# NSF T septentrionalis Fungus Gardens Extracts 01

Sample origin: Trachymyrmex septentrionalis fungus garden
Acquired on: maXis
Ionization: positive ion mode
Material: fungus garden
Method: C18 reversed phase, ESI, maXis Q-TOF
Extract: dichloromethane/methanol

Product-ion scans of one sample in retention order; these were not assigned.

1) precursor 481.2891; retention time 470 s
Dominant, above 50% of base peak:
223.0634, 299.0592, 225.0444, 481.2941, 281.0471
Major, 15-50%:
227.0258, 373.2353, 300.0626, 226.0423, 301.0637, 283.0265, 361.0191, 355.2225, 301.0326

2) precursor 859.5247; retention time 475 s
Dominant, above 50% of base peak:
599.5029, 804.5513, 805.5518
Major, 15-50%:
745.4776, 600.5063, 502.3195, 283.0196, 746.4750, 503.3290, 621.4884, 576.2516, 578.2709, 577.2545, 601.5040

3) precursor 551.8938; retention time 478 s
Dominant, above 50% of base peak:
340.3204, 505.3343, 338.2005, 503.3211
Major, 15-50%:
337.1949, 173.0873, 371.2431, 447.2970, 448.2894, 549.6562, 451.3259, 201.0682, 452.2840, 542.9039

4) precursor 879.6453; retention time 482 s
Dominant, above 50% of base peak:
451.3185
Major, 15-50%:
502.3258, 452.3199, 600.5063
Minor, 4-15%:
503.3300, 481.2801, 575.4977, 804.5744, 447.3023, 403.9855, 405.2141, 577.5247, 600.5759, 604.5408

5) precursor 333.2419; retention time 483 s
Dominant, above 50% of base peak:
224.1281
Minor, 4-15%:
224.0757, 293.1878, 178.1197, 201.1114, 229.0805

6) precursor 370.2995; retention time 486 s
Dominant, above 50% of base peak:
266.2876, 322.2745, 282.2755
Major, 15-50%:
264.2732, 319.1881, 233.0819, 197.1361, 296.2973, 284.2955, 312.2795, 368.3470, 256.2590, 341.3235, 268.9814

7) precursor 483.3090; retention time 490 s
Dominant, above 50% of base peak:
483.3115
Major, 15-50%:
355.2231, 357.2422, 481.2986, 358.2455
Minor, 4-15%:
337.2245, 375.2475, 242.1666, 373.2395, 339.1919, 354.9673, 454.3027, 317.0670, 309.1317

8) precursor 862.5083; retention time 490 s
Dominant, above 50% of base peak:
804.5510, 745.4771, 621.4814, 805.5528
Major, 15-50%:
599.5051, 622.4846, 746.4860, 806.5668, 600.5102, 601.4981
Minor, 4-15%:
262.0501, 263.2394, 502.3266, 807.5876

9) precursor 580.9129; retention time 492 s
Dominant, above 50% of base peak:
447.2906, 389.2424
Major, 15-50%:
506.3315, 331.2105, 221.1098, 184.0072, 578.2997, 337.2029, 273.1799, 265.1928, 505.3426, 578.5516, 314.1993, 541.3225

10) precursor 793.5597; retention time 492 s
Dominant, above 50% of base peak:
184.0743, 782.5662
Major, 15-50%:
783.5668, 577.5290, 745.4770, 746.4802, 621.4796, 784.5767
Minor, 4-15%:
578.5304, 754.4645, 780.5387, 514.3288, 758.9980, 721.4758

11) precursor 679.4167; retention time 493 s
Dominant, above 50% of base peak:
679.4156
Minor, 4-15%:
268.1187, 267.1240, 285.2291, 366.2389, 463.2586, 677.4117
Trace, below 4%:
449.3080, 262.0129, 538.3682, 375.7604, 566.3267, 184.0735, 434.1772

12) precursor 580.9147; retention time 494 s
Dominant, above 50% of base peak:
505.3363, 331.2108, 445.2784, 502.3258, 334.1630
Major, 15-50%:
447.2853, 504.3220, 523.2607, 534.4706, 440.2047, 453.7083, 579.3003, 233.1685, 333.2124

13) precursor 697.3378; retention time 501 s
Dominant, above 50% of base peak:
581.2411, 659.2839
Major, 15-50%:
637.3011, 582.2440, 638.3097, 525.1795
Minor, 4-15%:
660.2897, 393.0849, 526.1839, 639.3116, 583.2552

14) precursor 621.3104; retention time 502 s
Dominant, above 50% of base peak:
621.3105
Minor, 4-15%:
433.1513, 565.2606, 566.2618, 509.1721
Trace, below 4%:
434.1659, 201.1658, 567.0713, 213.0767, 351.1769, 278.0937, 367.2838, 478.3369, 223.0723

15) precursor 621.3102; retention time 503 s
Dominant, above 50% of base peak:
621.3067
Minor, 4-15%:
433.1534, 565.2401, 253.1317, 487.1745, 345.2308, 215.0472, 385.3003, 541.0225, 562.9891, 377.0996, 540.0140
Trace, below 4%:
505.8016, 276.2464

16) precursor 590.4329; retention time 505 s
Dominant, above 50% of base peak:
587.4073, 588.4204, 530.3449
Major, 15-50%:
588.3413, 569.5241, 454.2108, 262.1542, 557.4656, 571.1405, 273.0475, 343.1487, 295.2020, 495.3947, 587.5319

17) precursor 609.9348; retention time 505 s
Dominant, above 50% of base peak:
607.3511, 389.2627, 505.3381, 331.1995, 247.2077
Major, 15-50%:
272.1589, 313.1962, 488.3363, 194.1174, 336.1436, 410.7493, 505.3962, 451.3438, 522.2695

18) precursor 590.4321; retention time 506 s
Dominant, above 50% of base peak:
569.5330, 570.5372, 530.3401, 587.4057
Major, 15-50%:
331.2138, 573.4584, 234.1496, 235.1361, 552.4275, 191.1730, 529.3342, 294.2086, 234.1719, 297.2797

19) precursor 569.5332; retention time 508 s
Dominant, above 50% of base peak:
569.5370
Major, 15-50%:
331.2082, 332.2246, 369.1554, 295.1909, 317.2618, 333.2589, 205.1706, 315.2418, 275.1974, 553.3289, 182.0616, 325.9392, 407.2136

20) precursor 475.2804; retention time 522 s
Dominant, above 50% of base peak:
475.2776, 367.2260
Major, 15-50%:
368.2252, 315.2282
Minor, 4-15%:
316.2304, 231.1402, 397.7870, 372.1905, 245.1552, 191.0215, 213.1352, 255.1745, 185.0934, 267.1679

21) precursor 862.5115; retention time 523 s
Dominant, above 50% of base peak:
804.5481, 745.4807, 805.5513
Major, 15-50%:
746.4694, 621.4788, 600.5072, 283.0135, 622.4880, 603.5251, 599.5006
Minor, 4-15%:
806.5487, 747.4945, 575.5012, 502.3167

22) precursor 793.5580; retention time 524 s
Dominant, above 50% of base peak:
184.0738, 782.5606
Major, 15-50%:
745.4742, 783.5692, 577.5096, 621.4803, 599.5057, 578.5237, 592.5356, 292.2596
Minor, 4-15%:
746.4694, 622.5001, 780.5481, 562.5115

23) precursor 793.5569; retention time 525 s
Dominant, above 50% of base peak:
184.0727, 782.5690
Major, 15-50%:
783.5708, 745.4801, 621.4849, 577.5187
Minor, 4-15%:
599.4949, 780.5545, 574.5191, 605.5344, 578.5162, 502.3331, 784.5844, 747.4781

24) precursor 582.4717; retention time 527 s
Dominant, above 50% of base peak:
368.3509
Major, 15-50%:
311.2975, 369.3532
Minor, 4-15%:
335.1697, 580.5656, 289.0124, 328.3246, 407.2486, 395.3627, 366.1028, 437.3288, 427.2519, 409.1957, 449.3044

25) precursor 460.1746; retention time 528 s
Dominant, above 50% of base peak:
237.1276
Major, 15-50%:
293.1897, 238.1244, 356.1111, 209.1451, 236.1323, 303.2269, 341.2139, 460.1723, 194.0768
Minor, 4-15%:
356.0669, 458.4678, 225.0416, 337.1519

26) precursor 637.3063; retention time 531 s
Dominant, above 50% of base peak:
637.3047
Major, 15-50%:
581.2444, 393.0879
Minor, 4-15%:
449.1473, 203.1442, 215.1430, 430.2809, 583.3767, 511.1917, 177.0572, 299.2023, 337.0073, 258.2158, 267.1330

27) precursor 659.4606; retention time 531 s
Dominant, above 50% of base peak:
233.1795, 389.2587, 505.3323, 564.3770, 447.2916, 184.0739, 402.3272, 495.2847, 502.3270
Major, 15-50%:
291.1530, 495.0241, 563.3936, 657.4038, 621.4168

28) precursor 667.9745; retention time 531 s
Dominant, above 50% of base peak:
447.2949, 563.3815
Major, 15-50%:
389.2502, 487.3178, 659.6527, 665.4150, 330.1988, 193.1450, 231.1361, 346.2318, 564.3832, 561.3452, 449.2789, 390.2437

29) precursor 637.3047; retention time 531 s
Dominant, above 50% of base peak:
637.3042
Major, 15-50%:
449.1512
Minor, 4-15%:
393.0841, 581.2382, 309.2767, 361.1842, 203.1431, 311.2043, 205.0809, 339.1538, 338.1789, 295.1558, 212.1031, 576.3741

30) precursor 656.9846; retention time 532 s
Dominant, above 50% of base peak:
637.3053
Major, 15-50%:
505.3335, 233.1760, 638.3295, 563.3680, 185.0753, 505.3722, 447.2844, 641.3402, 508.3384, 575.5245, 638.2852
Minor, 4-15%:
639.3000, 389.2448

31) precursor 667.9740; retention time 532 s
Dominant, above 50% of base peak:
389.2512, 563.3641, 505.3353, 665.4032
Major, 15-50%:
390.2556, 349.2762, 635.5358, 380.3560, 215.1460, 540.4082, 367.1952, 475.2874, 242.1198, 233.1765

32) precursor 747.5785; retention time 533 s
Dominant, above 50% of base peak:
605.5496, 603.5359, 276.2695, 604.5342
Major, 15-50%:
184.0744, 606.5549, 294.2835, 282.2863, 272.2588, 267.2612, 259.2449, 277.2530, 277.2704, 549.4971

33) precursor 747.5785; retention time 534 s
Dominant, above 50% of base peak:
603.5344, 184.0732, 605.5447, 604.5370
Major, 15-50%:
294.2810, 548.5043, 282.2807, 259.2395, 575.5067, 549.5030, 276.2610, 277.2592, 566.5202
Minor, 4-15%:
602.5157

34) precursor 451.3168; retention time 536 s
Dominant, above 50% of base peak:
451.3216
Minor, 4-15%:
395.1796, 207.0605, 269.1070, 366.3307, 285.9601, 189.0102, 323.2043, 349.0297, 209.0713, 376.3120, 449.3711, 449.2860, 360.3213

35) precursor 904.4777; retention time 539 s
Dominant, above 50% of base peak:
305.9803
Major, 15-50%:
901.7236, 904.4791, 306.9835, 902.7364, 599.4998
Minor, 4-15%:
621.4833, 759.4628, 575.5004, 760.4839, 902.5113, 605.5459, 284.0001, 601.2121

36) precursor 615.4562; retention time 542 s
Dominant, above 50% of base peak:
615.4537
Major, 15-50%:
337.2321, 343.2075, 295.2034, 335.2207, 613.4456, 265.1653, 338.2462, 336.2174, 599.4603
Minor, 4-15%:
318.2012, 597.4473, 276.1972, 511.9308

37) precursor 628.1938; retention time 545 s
Dominant, above 50% of base peak:
355.0693, 299.0591
Major, 15-50%:
359.0273, 285.0109, 225.0417, 356.0701, 357.0728, 223.0647
Minor, 4-15%:
286.0084, 429.0851, 281.0532, 266.9975, 224.0660, 300.0631

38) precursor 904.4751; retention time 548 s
Dominant, above 50% of base peak:
305.9803
Major, 15-50%:
904.4706, 463.3190, 902.7317, 901.7254
Minor, 4-15%:
463.2723, 184.0728, 603.5258, 464.3293, 802.5361, 418.2193, 599.5178, 621.4791, 362.1631

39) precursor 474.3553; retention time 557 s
Dominant, above 50% of base peak:
474.3534
Major, 15-50%:
362.2319
Minor, 4-15%:
238.1572, 305.2456, 439.2827, 338.3451, 182.1031, 281.1515, 341.2113
Trace, below 4%:
250.1001, 364.3756, 363.1763, 441.4511, 456.0943

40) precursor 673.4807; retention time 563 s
Dominant, above 50% of base peak:
575.5048
Major, 15-50%:
184.0721, 576.5101, 338.2704, 671.5045, 263.2364, 624.5306, 413.2623, 239.2354, 561.3127, 669.9435
Minor, 4-15%:
325.2316, 303.3049, 635.4232

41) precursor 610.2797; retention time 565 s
Dominant, above 50% of base peak:
295.2071
Major, 15-50%:
296.2078
Minor, 4-15%:
610.2710, 189.1261, 443.2869, 217.1577, 554.2135, 356.1122, 281.1514, 429.2747, 184.0701, 324.1738, 387.2237

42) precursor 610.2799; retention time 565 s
Dominant, above 50% of base peak:
295.2045
Major, 15-50%:
296.2085
Minor, 4-15%:
356.1099, 225.1320, 217.1585, 276.1592, 556.2109, 316.0787, 554.2184

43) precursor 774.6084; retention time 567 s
Dominant, above 50% of base peak:
184.0745, 575.5054
Major, 15-50%:
276.2695, 576.5099, 259.2409, 282.2804, 300.2904, 294.2804, 277.2558, 595.5504, 577.5342
Minor, 4-15%:
295.2836, 558.5228, 589.5067

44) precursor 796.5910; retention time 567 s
Dominant, above 50% of base peak:
796.5908
Major, 15-50%:
184.0734
Minor, 4-15%:
599.5006, 222.0157, 171.0688, 600.5127, 598.4872, 733.4931, 277.2308, 455.0137, 611.5015, 242.2817, 647.4047, 793.4980

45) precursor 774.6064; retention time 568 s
Dominant, above 50% of base peak:
184.0738, 575.5016
Major, 15-50%:
300.2910, 576.5185, 294.2792, 276.2690, 282.2773
Minor, 4-15%:
259.2412, 558.5176, 594.5422, 260.2452, 589.5129, 595.5526, 590.5162

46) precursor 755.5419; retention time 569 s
Dominant, above 50% of base peak:
184.0733
Major, 15-50%:
575.5042, 447.2944
Minor, 4-15%:
331.2018, 614.5590, 613.5559, 752.5557, 275.1238, 753.5615, 563.3984, 283.1221, 186.1188, 215.1436, 233.1755

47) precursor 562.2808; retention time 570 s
Dominant, above 50% of base peak:
247.2067
Major, 15-50%:
282.2790, 310.3102, 248.2083, 562.2779
Minor, 4-15%:
233.1532, 395.2964, 231.1729, 356.1112, 299.3042, 357.1164, 281.2961, 339.2296

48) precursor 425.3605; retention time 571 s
Dominant, above 50% of base peak:
425.3581
Major, 15-50%:
299.1602, 370.2489
Minor, 4-15%:
316.0794, 314.1890, 314.2122, 260.0145, 225.1646, 329.3203, 355.2276, 422.3699, 353.1596, 405.2151, 208.0218

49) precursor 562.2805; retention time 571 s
Dominant, above 50% of base peak:
247.2056
Major, 15-50%:
248.2089, 310.3084, 282.2799
Minor, 4-15%:
356.1151, 562.2841, 506.2196, 395.2948, 233.1533

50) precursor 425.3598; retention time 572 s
Dominant, above 50% of base peak:
425.3591
Major, 15-50%:
310.2125, 188.0035, 218.1239, 253.1951, 211.1107, 313.2715
Minor, 4-15%:
272.1727, 239.1064, 370.2464, 260.0155, 316.0739, 219.1333, 340.1951

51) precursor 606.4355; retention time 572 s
Dominant, above 50% of base peak:
322.1637, 276.1612
Major, 15-50%:
606.4317, 304.1549, 546.4224, 434.2929, 234.1476, 494.3075, 559.4536, 388.2868
Minor, 4-15%:
258.1538, 245.1126, 188.1548, 241.1962

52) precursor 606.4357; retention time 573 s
Dominant, above 50% of base peak:
322.1661
Major, 15-50%:
434.2867, 304.1566, 276.1607, 606.4337
Minor, 4-15%:
192.0659, 388.2840, 323.1714, 277.1611, 435.2847, 235.1306, 416.2729, 216.1371, 390.3358

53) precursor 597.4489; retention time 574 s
Dominant, above 50% of base peak:
597.4476
Major, 15-50%:
317.2076, 279.2298
Minor, 4-15%:
379.3260, 179.1429, 319.2238, 562.3320, 595.4163, 173.1341, 594.4077, 313.2175, 402.3518, 438.8809, 318.2089

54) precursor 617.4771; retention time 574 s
Dominant, above 50% of base peak:
617.4805
Minor, 4-15%:
615.4592, 491.0081, 411.3907, 335.2119, 336.2254, 412.1763, 397.3945, 411.3571, 339.2881, 543.0699, 594.3948, 457.3012, 428.1757

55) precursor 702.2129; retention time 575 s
Dominant, above 50% of base peak:
355.0699
Major, 15-50%:
299.0605, 359.0271, 356.0690, 223.0632, 285.0085, 357.0666, 281.0504
Minor, 4-15%:
360.0299, 225.0423, 341.0124, 429.0882, 373.0796, 371.1015

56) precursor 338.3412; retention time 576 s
Dominant, above 50% of base peak:
338.3445, 256.2611
Minor, 4-15%:
257.2651, 289.8783, 224.1332, 250.0964, 282.1844, 183.1157, 282.0471, 215.0878, 167.9899

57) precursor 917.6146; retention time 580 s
Dominant, above 50% of base peak:
527.3027, 415.1764, 471.2381
Major, 15-50%:
528.3060, 581.2411, 416.1778, 563.2257, 731.4143, 675.3503, 472.2413, 619.2905
Minor, 4-15%:
582.2391, 564.2355, 583.3633

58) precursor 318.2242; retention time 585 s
Dominant, above 50% of base peak:
318.2233
Minor, 4-15%:
303.1486, 231.0375, 200.1388, 204.0872, 214.1167
Trace, below 4%:
276.9234, 215.0110, 264.1305

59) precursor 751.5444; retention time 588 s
Dominant, above 50% of base peak:
749.4984, 203.1258, 394.3317, 748.5168, 276.2721, 327.2327, 598.4756, 597.4825, 602.4350, 556.5021, 606.5579, 574.5136
Major, 15-50%:
603.4331, 709.5255

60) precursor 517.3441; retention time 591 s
Dominant, above 50% of base peak:
363.1732, 251.0472, 307.1072
Minor, 4-15%:
364.1865, 407.2365, 365.1715, 347.1741, 515.2808, 269.0670, 354.1927, 420.2427, 344.9765, 461.2180, 238.1300

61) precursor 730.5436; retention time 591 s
Dominant, above 50% of base peak:
589.5179
Major, 15-50%:
276.2688, 590.5191, 184.0766, 591.5223, 590.5618
Minor, 4-15%:
272.2577, 585.4851, 277.2737, 575.5014, 586.4903, 728.4930, 532.5008, 209.1389

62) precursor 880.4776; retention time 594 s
Dominant, above 50% of base peak:
305.9798
Major, 15-50%:
880.4783, 306.9827
Minor, 4-15%:
307.9828, 576.5126, 235.0506, 600.5038, 283.0188, 190.1715, 878.5679, 472.7305, 490.2462, 694.4636, 877.7411

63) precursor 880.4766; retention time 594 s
Dominant, above 50% of base peak:
305.9806
Major, 15-50%:
880.4742
Minor, 4-15%:
307.9897, 502.3219, 599.5007, 306.9800, 184.1391, 406.1822, 866.9241, 584.2515, 305.1345, 235.1008, 876.4564, 197.1225

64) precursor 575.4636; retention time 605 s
Dominant, above 50% of base peak:
575.4626
Major, 15-50%:
319.2227
Minor, 4-15%:
219.1178, 281.1530, 457.3946, 213.1673, 321.2378, 435.2631, 292.2497, 224.1074, 294.1832, 203.1743, 217.1914, 221.1300

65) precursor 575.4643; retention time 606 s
Dominant, above 50% of base peak:
575.4659
Minor, 4-15%:
319.2232, 324.2794, 503.2883, 257.1851, 361.3129, 240.2378, 293.1593, 298.2443, 309.3290, 279.2243, 320.2230, 227.0208, 199.1170

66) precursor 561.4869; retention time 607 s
Dominant, above 50% of base peak:
262.2517, 280.2646
Major, 15-50%:
263.2492, 193.1920, 503.3403, 395.3636, 310.3038, 559.5162, 544.3887, 263.1612, 501.3815, 545.4086, 279.2297
Minor, 4-15%:
177.1208

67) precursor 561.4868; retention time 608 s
Dominant, above 50% of base peak:
262.2508
Major, 15-50%:
263.2538, 263.1703, 279.2279, 559.5547, 219.2076, 280.2524, 348.1889, 207.1693
Minor, 4-15%:
250.2511, 271.2477, 448.3145, 347.1597, 203.1777

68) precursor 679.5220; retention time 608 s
Dominant, above 50% of base peak:
391.2575, 465.3284, 607.3969
Major, 15-50%:
551.3239, 552.3369, 608.3879, 336.1960, 495.2655, 595.4598, 496.2666, 409.2678, 354.2079, 279.1322, 392.2685

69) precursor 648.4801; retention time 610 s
Dominant, above 50% of base peak:
646.2554, 286.1460
Major, 15-50%:
378.2251, 304.1507, 406.2175, 190.1233, 188.1050, 265.1793, 350.1672, 177.0849
Minor, 4-15%:
379.2383, 305.1535, 235.0911, 235.1277

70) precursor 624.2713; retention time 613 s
Dominant, above 50% of base peak:
568.2094, 624.2692
Major, 15-50%:
569.2130, 361.1343, 417.1993, 570.2131, 513.1457
Minor, 4-15%:
362.1414, 512.1481, 289.0996, 263.1967, 239.0517, 622.0269, 244.0347

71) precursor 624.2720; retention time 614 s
Dominant, above 50% of base peak:
624.2703, 568.2106
Major, 15-50%:
569.2139, 512.1470
Minor, 4-15%:
361.1389, 417.1927, 622.0198, 570.2101, 282.2816, 514.1509, 304.2328, 193.0529, 289.0972, 327.1726

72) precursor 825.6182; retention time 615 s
Dominant, above 50% of base peak:
334.1658
Major, 15-50%:
332.1428, 288.1604, 599.5097, 823.5758, 290.1744, 480.3227, 277.2711, 352.1811, 306.1742, 600.4929, 464.2949, 335.1671
Minor, 4-15%:
316.1513

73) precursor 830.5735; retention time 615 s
Dominant, above 50% of base peak:
830.5745
Major, 15-50%:
334.1596, 719.4564, 770.5488
Minor, 4-15%:
600.5026, 828.5565, 771.5623, 621.4843, 718.4338, 236.0292, 599.5085, 251.1207, 826.5767, 555.3520

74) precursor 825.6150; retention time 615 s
Dominant, above 50% of base peak:
334.1658
Major, 15-50%:
332.1494, 335.1716, 352.1780, 481.3282
Minor, 4-15%:
288.1516, 261.1636, 350.2058, 242.1565, 823.5897, 480.3338, 247.2383, 588.2276, 203.1546

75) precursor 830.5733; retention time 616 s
Dominant, above 50% of base peak:
830.5746
Major, 15-50%:
599.4949
Minor, 4-15%:
236.0365, 828.5518, 770.5629, 334.1627, 600.5010, 293.2039, 352.1738, 719.4659, 316.1368, 575.5118, 468.3853, 423.2517

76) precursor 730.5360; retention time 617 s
Dominant, above 50% of base peak:
730.5274, 239.0988
Major, 15-50%:
294.1369, 391.2777, 295.1371, 258.1047, 589.5325, 237.0735, 452.3542, 477.3158, 575.5028, 257.1025, 590.5457, 728.5091

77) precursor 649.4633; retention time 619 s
Dominant, above 50% of base peak:
649.4618
Major, 15-50%:
647.4509, 537.3433, 535.3246
Minor, 4-15%:
538.3372, 477.3266, 286.1451, 213.0721, 431.3099, 425.2178, 647.2761, 590.4466, 383.2685, 207.1324

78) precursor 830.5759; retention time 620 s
Dominant, above 50% of base peak:
830.5768
Major, 15-50%:
770.5629, 755.4974
Minor, 4-15%:
828.5620, 756.5037, 717.4404, 621.4862, 353.1788, 757.5017, 335.1745, 719.4620, 771.5586, 600.5083, 352.1719

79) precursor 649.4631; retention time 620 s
Dominant, above 50% of base peak:
649.4642
Major, 15-50%:
647.4533, 213.0754
Minor, 4-15%:
537.3430, 589.4413, 590.4517, 337.2697, 647.2542, 477.3203, 424.2049, 538.3297, 535.3224
Trace, below 4%:
210.9921, 351.2342

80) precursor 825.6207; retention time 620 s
Dominant, above 50% of base peak:
334.1663, 473.3043, 529.3683, 352.1728
Major, 15-50%:
755.5007, 323.2047, 566.3400, 474.3135, 509.2642, 531.3801, 622.4080, 510.2768, 623.4045, 335.1694

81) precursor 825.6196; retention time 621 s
Dominant, above 50% of base peak:
334.1634, 529.3666
Major, 15-50%:
473.3052, 474.3111, 352.1806, 323.1996, 530.3723, 510.2644, 823.5543, 531.3749, 575.4987
Minor, 4-15%:
306.1734, 353.1878, 455.3014

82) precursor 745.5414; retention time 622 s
Dominant, above 50% of base peak:
601.5093, 745.5393, 600.5040
Major, 15-50%:
684.5159, 603.5214, 605.5499, 743.5391, 308.1438
Minor, 4-15%:
685.5134, 263.2361, 602.5058, 603.5544, 599.5037, 632.4203

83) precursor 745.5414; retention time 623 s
Dominant, above 50% of base peak:
745.5414, 601.5073, 600.5043
Major, 15-50%:
684.5140, 743.5207, 685.5214, 602.5201
Minor, 4-15%:
633.4167, 308.1503, 603.5258, 599.5040, 264.2408, 632.4182, 572.3971

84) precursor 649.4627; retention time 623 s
Dominant, above 50% of base peak:
647.4357, 649.4606, 535.3214
Major, 15-50%:
475.3077, 587.4219
Minor, 4-15%:
363.1790, 203.0213, 214.0811, 211.0563, 213.0700, 423.2200, 647.3601, 589.4318, 476.2979

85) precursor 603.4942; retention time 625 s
Dominant, above 50% of base peak:
603.4945
Major, 15-50%:
601.4857
Minor, 4-15%:
435.3477, 317.1940, 468.0325, 279.0994, 282.2990, 587.3109, 400.0332, 213.0013, 217.1613, 177.1230, 380.2596, 378.3258

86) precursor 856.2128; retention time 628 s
Dominant, above 50% of base peak:
356.0685, 357.0664, 856.2038, 355.0687, 359.0287
Major, 15-50%:
361.0273, 358.0679, 299.0644, 300.0592, 431.0903, 223.0601, 301.0594, 360.0289, 362.0222

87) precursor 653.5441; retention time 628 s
Dominant, above 50% of base peak:
264.1235, 262.1070
Major, 15-50%:
280.1169, 544.3661, 282.1305, 265.1238, 263.1097, 596.3826
Minor, 4-15%:
192.1398, 220.0959, 207.1073, 216.1006, 325.3045, 236.1265

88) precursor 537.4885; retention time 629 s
Dominant, above 50% of base peak:
282.2787
Major, 15-50%:
264.2699, 262.2489, 309.1155, 283.2796, 535.3432, 401.4106
Minor, 4-15%:
257.0743, 407.7903, 265.2803, 219.2088, 457.3309, 299.3022, 299.0589

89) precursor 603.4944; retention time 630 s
Dominant, above 50% of base peak:
603.4880
Major, 15-50%:
321.2380, 600.4711, 257.2228, 303.2328
Minor, 4-15%:
601.5323, 440.3884, 277.2125, 601.3447, 219.0564, 570.5045, 551.3412, 255.2167, 483.0462

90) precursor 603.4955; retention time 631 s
Dominant, above 50% of base peak:
603.4943
Major, 15-50%:
601.4752, 601.3448
Minor, 4-15%:
601.5344, 325.2256, 279.1702, 507.3405, 321.2379, 565.4702, 536.4276, 229.1840, 219.1266, 291.2097, 558.5112

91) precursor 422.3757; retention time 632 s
Dominant, above 50% of base peak:
422.3737
Minor, 4-15%:
199.0325, 180.9876, 309.1422, 243.1007, 277.1369, 229.0350, 337.2721, 203.0244, 310.2544, 223.0986
Trace, below 4%:
257.2292, 377.2131, 337.7716
